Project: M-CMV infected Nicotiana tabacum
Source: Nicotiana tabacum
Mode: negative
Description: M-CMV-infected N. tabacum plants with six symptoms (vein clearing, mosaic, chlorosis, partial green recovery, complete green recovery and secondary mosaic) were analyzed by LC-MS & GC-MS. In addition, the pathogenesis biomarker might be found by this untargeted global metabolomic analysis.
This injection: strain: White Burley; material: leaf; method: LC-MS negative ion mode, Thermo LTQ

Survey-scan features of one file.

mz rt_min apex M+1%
805.4 3.69 1.4e3 56
736.4 3.69 1.0e3 45
355.2 3.69 7.6e2 -
666.5 3.69 7.0e2 -
376.3 3.69 6.4e2 -
743.4 3.69 6.2e2 44
314.4 3.69 5.0e2 -
688.4 3.69 4.9e2 -
997.4 3.69 4.6e2 -
488.4 3.70 3.9e3 -
837.4 3.70 3.3e3 39
250.3 3.70 1.6e3 -
222.2 3.70 1.5e3 -
420.4 3.70 1.4e3 -
758.4 3.70 8.2e2 -
350.3 3.70 8.2e2 -
634.4 3.70 7.3e2 45
780.3 3.70 4.9e2 -
320.8 3.70 4.8e2 -
481.3 3.71 1.4e3 41
264.7 3.71 1.2e3 -
937.6 3.71 7.4e2 -
300.6 3.71 6.0e2 -
507.3 3.71 5.4e2 -
979.2 3.71 5.4e2 63
781.3 3.71 5.2e2 -
649.0 3.72 1.9e3 -
106.2 3.72 1.2e3 -
487.3 3.72 7.0e2 -
819.3 3.72 3.5e3 -
884.3 3.72 3.3e3 61
317.9 3.72 7.8e2 -
817.7 3.72 5.7e2 -
509.4 3.73 1.4e3 -
463.3 3.73 1.0e3 47
343.2 3.73 8.6e2 -
268.1 3.73 5.4e2 -
425.2 3.73 5.4e2 -
366.7 3.73 5.1e2 -
714.3 3.73 4.7e2 -
341.2 3.74 2.2e3 -
405.2 3.74 1.1e3 -
339.2 3.74 1.0e3 -
371.2 3.74 9.3e2 -
600.4 3.74 8.1e2 60
891.1 3.74 6.4e2 -
348.4 3.74 6.3e2 -
364.4 3.74 6.1e2 -
340.3 3.74 5.8e2 -
966.4 3.75 8.4e2 36
316.2 3.75 6.0e2 -
253.1 3.76 3.6e3 -
965.4 3.76 1.8e3 35
351.2 3.76 6.8e2 -
465.4 3.76 6.4e2 -
647.4 3.76 6.0e2 -
321.2 3.77 2.9e3 29
291.2 3.77 2.0e3 24
516.4 3.77 1.1e3 -
403.2 3.77 1.1e3 -
617.6 3.77 5.6e2 38
587.4 3.78 2.3e3 36
337.2 3.78 1.5e3 30
293.3 3.78 1.1e3 -
477.4 3.78 7.0e2 36
375.2 3.78 5.7e2 -
419.1 3.78 5.1e2 -
84.1 3.78 4.8e2 -
387.2 3.78 1.8e3 28
251.0 3.78 1.6e3 -
373.0 3.78 1.5e3 23
518.3 3.78 1.2e3 -
576.5 3.78 1.1e3 -
349.3 3.78 1.0e3 -
578.7 3.78 6.5e2 -
763.1 3.78 6.5e2 -
437.2 3.78 5.3e2 -
460.4 3.78 4.7e2 -
289.2 3.79 3.7e3 -
444.4 3.79 1.8e3 35
852.4 3.79 1.6e3 62
327.2 3.79 1.2e3 -
696.4 3.79 1.1e3 64
533.3 3.79 1.0e3 -
534.4 3.79 7.1e2 -
787.3 3.79 5.3e2 -
586.5 3.79 4.8e2 -
983.2 3.80 2.1e3 40
698.4 3.80 1.8e3 61
313.2 3.80 9.3e2 -
443.3 3.80 8.1e2 -
775.5 3.80 8.0e2 -
363.3 3.80 7.6e2 -
280.2 3.80 7.1e2 -
428.4 3.80 6.2e2 -
860.4 3.80 5.2e2 -
281.4 3.81 2.2e3 -
453.4 3.81 2.2e3 28
280.6 3.81 1.4e3 -
282.4 3.81 1.0e3 -
475.4 3.81 7.6e2 -
841.4 3.81 5.9e2 -
476.4 3.81 5.2e2 -
505.3 3.81 5.2e2 -
675.4 3.81 5.1e2 65
367.3 3.81 5.0e2 -
503.5 3.81 4.6e2 -
439.2 3.82 2.4e3 20
825.5 3.82 1.8e3 44
441.2 3.82 1.6e3 34
329.4 3.82 1.0e3 -
879.1 3.82 8.9e2 -
399.4 3.82 8.7e2 -
435.3 3.82 8.6e2 -
470.6 3.82 8.2e2 -
874.4 3.82 8.1e2 -
863.3 3.82 6.8e2 -
404.2 3.82 6.6e2 -
865.6 3.82 6.4e2 -
918.8 3.82 4.7e2 -
935.0 3.82 4.6e2 -
355.2 3.82 4.6e2 -
856.6 3.83 1.9e3 -
873.1 3.83 1.9e3 -
417.3 3.83 1.7e3 -
870.5 3.83 1.3e3 -
847.3 3.83 1.1e3 -
880.0 3.83 9.2e2 70
872.4 3.83 8.6e2 -
869.5 3.83 7.5e2 -
307.2 3.83 7.0e2 -
345.4 3.83 6.5e2 -
916.7 3.83 6.5e2 -
901.1 3.83 5.4e2 67
653.3 3.83 5.3e2 -
347.1 3.83 5.3e2 -
339.2 3.83 1.9e3 -
329.1 3.83 9.2e2 -
652.1 3.83 7.7e2 -
898.3 3.83 6.8e2 -
686.5 3.83 4.8e2 -
359.2 3.84 1.1e3 -
636.5 3.84 1.1e3 44
613.5 3.84 5.9e2 -
257.2 3.85 1.8e3 -
415.2 3.85 1.1e3 -
519.3 3.85 8.7e2 -
794.5 3.85 7.9e2 -
671.3 3.85 4.8e2 -
391.2 3.86 2.0e3 23
818.5 3.86 1.8e3 -
432.2 3.86 1.8e3 43
405.3 3.86 1.3e3 37
515.2 3.86 1.1e3 -
527.4 3.86 1.1e3 -
475.0 3.86 1.0e3 -
236.3 3.86 8.2e2 -
632.4 3.86 7.9e2 -
407.3 3.86 6.9e2 -
416.1 3.86 5.7e2 -
423.3 3.86 5.1e2 -
881.4 3.86 5.0e2 -
452.7 3.86 4.6e2 -
453.2 3.87 2.2e3 -
285.3 3.87 2.0e3 -
343.4 3.87 1.5e3 24
429.3 3.87 9.3e2 46
301.1 3.87 7.7e2 -
537.3 3.87 5.8e2 -
509.5 3.87 5.7e2 50
821.4 3.88 3.9e3 44
288.1 3.88 1.3e3 -
385.2 3.88 5.6e2 -
673.6 3.88 5.3e2 -
587.2 3.89 1.5e3 -
472.5 3.89 1.2e3 -
481.3 3.89 8.6e2 -
377.2 3.89 6.5e2 -
501.1 3.89 5.0e2 -
463.0 3.89 4.7e2 -
250.7 3.89 2.0e3 -
485.2 3.89 1.7e3 40
827.4 3.89 1.3e3 43
844.2 3.89 6.5e2 -
865.4 3.89 6.3e2 -
473.4 3.89 6.2e2 -
174.1 3.89 5.8e2 -
356.5 3.89 5.2e2 -
659.3 3.90 1.2e3 52
312.3 3.90 8.0e2 -
482.5 3.90 5.0e2 -
437.3 3.91 6.9e2 -
334.5 3.91 6.6e2 -
494.7 3.91 6.0e2 -
445.3 3.92 1.4e3 34
734.2 3.92 1.3e3 46
272.8 3.92 9.7e2 -
600.6 3.92 8.9e2 -
326.3 3.92 5.5e2 -
277.1 3.93 1.2e3 -
